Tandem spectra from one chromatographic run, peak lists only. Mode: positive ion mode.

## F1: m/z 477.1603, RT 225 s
Major (above 25% of base peak): m/z 238.0755 477.1599
Minor (below 25%): m/z 239.0778 206.1033 240.0711

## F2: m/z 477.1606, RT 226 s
Major (above 25% of base peak): m/z 238.0753 477.1600
Minor (below 25%): m/z 239.0790 192.0871 206.1028

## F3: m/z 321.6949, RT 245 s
Major (above 25% of base peak): m/z 140.0700 166.0858 321.6938 128.0697 154.0497 129.1017

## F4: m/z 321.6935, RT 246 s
Major (above 25% of base peak): m/z 166.0860 140.0709 129.1016 321.6948 84.0806 128.0700 126.0543 86.0969 154.0495 109.1007 95.0851

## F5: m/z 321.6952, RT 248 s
Major (above 25% of base peak): m/z 140.0697 166.0854 129.1020 321.6939 128.0698 126.0547 70.0651 154.0500 95.0859

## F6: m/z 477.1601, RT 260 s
Major (above 25% of base peak): m/z 238.0753 477.1585
Minor (below 25%): m/z 162.0753 239.0773 263.1234 86.0968 192.0882 275.1602 475.2437 475.2732 72.0811

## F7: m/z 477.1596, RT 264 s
Major (above 25% of base peak): m/z 238.0755 477.1603
Minor (below 25%): m/z 239.0781 192.0876 206.1035 86.0964 240.0726 162.0756 144.0650 116.0701

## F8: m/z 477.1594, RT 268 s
Major (above 25% of base peak): m/z 238.0754 477.1599
Minor (below 25%): m/z 239.0779 192.0874 206.1034 240.0720 86.0966 129.1017

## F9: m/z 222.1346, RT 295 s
Major (above 25% of base peak): m/z 222.1343
Minor (below 25%): m/z 220.1692 178.0835 163.1228 192.0872 150.0894 177.0768 107.0725

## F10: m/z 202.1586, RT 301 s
Major (above 25% of base peak): m/z 202.1581
Minor (below 25%): m/z 187.1229 186.1258 172.1109 174.1257 132.0795 146.0966 200.1424 160.1112 200.1714 188.1327 189.1492

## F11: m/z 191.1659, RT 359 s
Major (above 25% of base peak): m/z 191.1661
Minor (below 25%): m/z 91.0538 131.0849 79.0540 117.0700 95.0854 105.0696 129.0691 143.0848 110.0970 96.0810 145.1005 119.0849

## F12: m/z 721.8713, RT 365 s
Major (above 25% of base peak): m/z 230.0950 721.8735 186.1048 185.0975 398.2283
Minor (below 25%): m/z 190.1071 399.2323 229.0874 127.0318 231.0981 699.8790 506.3235 102.0912 187.1062 700.3799 232.0922 162.1118 188.1018 353.1712 700.8826 400.2353

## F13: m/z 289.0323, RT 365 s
Major (above 25% of base peak): m/z 289.0329 274.0091
Minor (below 25%): m/z 276.0076 209.1068 210.1134 275.0088

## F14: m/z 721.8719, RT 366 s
Major (above 25% of base peak): m/z 230.0952 185.0975 186.1052 721.8744 398.2288
Minor (below 25%): m/z 190.1071 229.0875 399.2324 231.0978 127.0322 102.0913 506.3235 187.1073 700.3806 353.1707 232.0931 699.8798 188.1014 86.0966 507.3261 162.1113

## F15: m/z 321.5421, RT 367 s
Major (above 25% of base peak): m/z 195.0674 314.0308 274.1088 315.0307 313.0308 166.0854 140.0697 196.0757 259.0854 200.9738 275.1152 126.0540 137.0541

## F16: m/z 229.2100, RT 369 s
Major (above 25% of base peak): m/z 229.2105 127.0318
Minor (below 25%): m/z 186.1057 227.1952 200.1432 100.0210

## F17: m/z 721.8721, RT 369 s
Major (above 25% of base peak): m/z 230.0954 721.8744 186.1049 185.0976 398.2289
Minor (below 25%): m/z 190.1066 229.0886 231.0983 506.3234 399.2316 127.0321 102.0910 187.1079 699.8774 232.0924 700.3795 700.8824 507.3263 189.1115 162.1132

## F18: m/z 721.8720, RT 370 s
Major (above 25% of base peak): m/z 721.8748 230.0952 185.0975 186.1051 398.2288
Minor (below 25%): m/z 190.1072 399.2325 229.0880 231.0987 506.3232 127.0322 699.8795 102.0914 187.1073 700.3812 353.1702 232.0909 188.1006 162.1119 700.8810 507.3256 126.0244 303.1331

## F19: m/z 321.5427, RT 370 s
Major (above 25% of base peak): m/z 314.0310 195.0677 140.0704 166.0864 313.0318 274.1095 315.0306 187.0697 128.0705 319.0443 276.0078

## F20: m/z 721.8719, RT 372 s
Major (above 25% of base peak): m/z 230.0949 721.8734 186.1048 185.0974 398.2281
Minor (below 25%): m/z 190.1068 399.2318 229.0875 127.0316 102.0905 231.0970 506.3224 187.1078 699.8762 700.3802 232.0921 353.1702 162.1127 700.8796 188.1009

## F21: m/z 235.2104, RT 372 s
Major (above 25% of base peak): m/z 235.2105
Minor (below 25%): m/z 234.2024

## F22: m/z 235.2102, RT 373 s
Major (above 25% of base peak): m/z 235.2107
Minor (below 25%): m/z 234.2016

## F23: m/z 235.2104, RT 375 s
Major (above 25% of base peak): m/z 235.2109
Minor (below 25%): m/z 234.2035

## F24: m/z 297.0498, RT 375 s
Major (above 25% of base peak): m/z 297.0506
Minor (below 25%): m/z 86.0962

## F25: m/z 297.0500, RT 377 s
Major (above 25% of base peak): m/z 297.0502
Minor (below 25%): m/z 86.0966

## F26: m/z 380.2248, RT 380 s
Major (above 25% of base peak): m/z 380.2245
Minor (below 25%): m/z 212.2010 371.2193 335.9413 194.1905 95.0851 120.0804 235.1078 185.0546

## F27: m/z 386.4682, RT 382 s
Major (above 25% of base peak): m/z 335.9411 333.9430 337.9390 86.0961 386.4725
Minor (below 25%): m/z 241.9996 320.9178 240.0011 336.9445 334.9472 212.2009 338.9425 323.9410 318.9194

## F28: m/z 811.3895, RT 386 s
Major (above 25% of base peak): m/z 811.3905 247.1439 223.0632 84.0807 414.1212
Minor (below 25%): m/z 251.0573 335.1698 380.2231 386.1250 307.1755 448.2552 225.0595 205.0958 416.1190 185.1279 279.0536 227.1744 298.2122 415.1244 285.1913 224.0670 253.0542 248.1471 388.1244

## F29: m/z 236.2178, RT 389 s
Major (above 25% of base peak): m/z 236.2182
Minor (below 25%): m/z 227.2138 234.2050 96.0803

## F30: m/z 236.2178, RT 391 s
Major (above 25% of base peak): m/z 236.2184
Minor (below 25%): m/z 227.2136 234.2011

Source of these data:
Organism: Discodermia (sponge)
Preparation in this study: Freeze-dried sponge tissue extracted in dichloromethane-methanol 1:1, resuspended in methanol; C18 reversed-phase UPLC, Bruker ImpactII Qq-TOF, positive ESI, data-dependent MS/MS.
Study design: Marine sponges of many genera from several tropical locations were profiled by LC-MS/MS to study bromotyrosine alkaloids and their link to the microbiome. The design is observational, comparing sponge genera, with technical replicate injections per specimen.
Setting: Solomon Islands
Method: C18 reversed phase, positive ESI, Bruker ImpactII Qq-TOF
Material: frozen sponge tissue
Extract: dichloromethane-methanol (1:1)
Data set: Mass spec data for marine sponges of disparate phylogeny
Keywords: Marine sponge, Natural products
Accession: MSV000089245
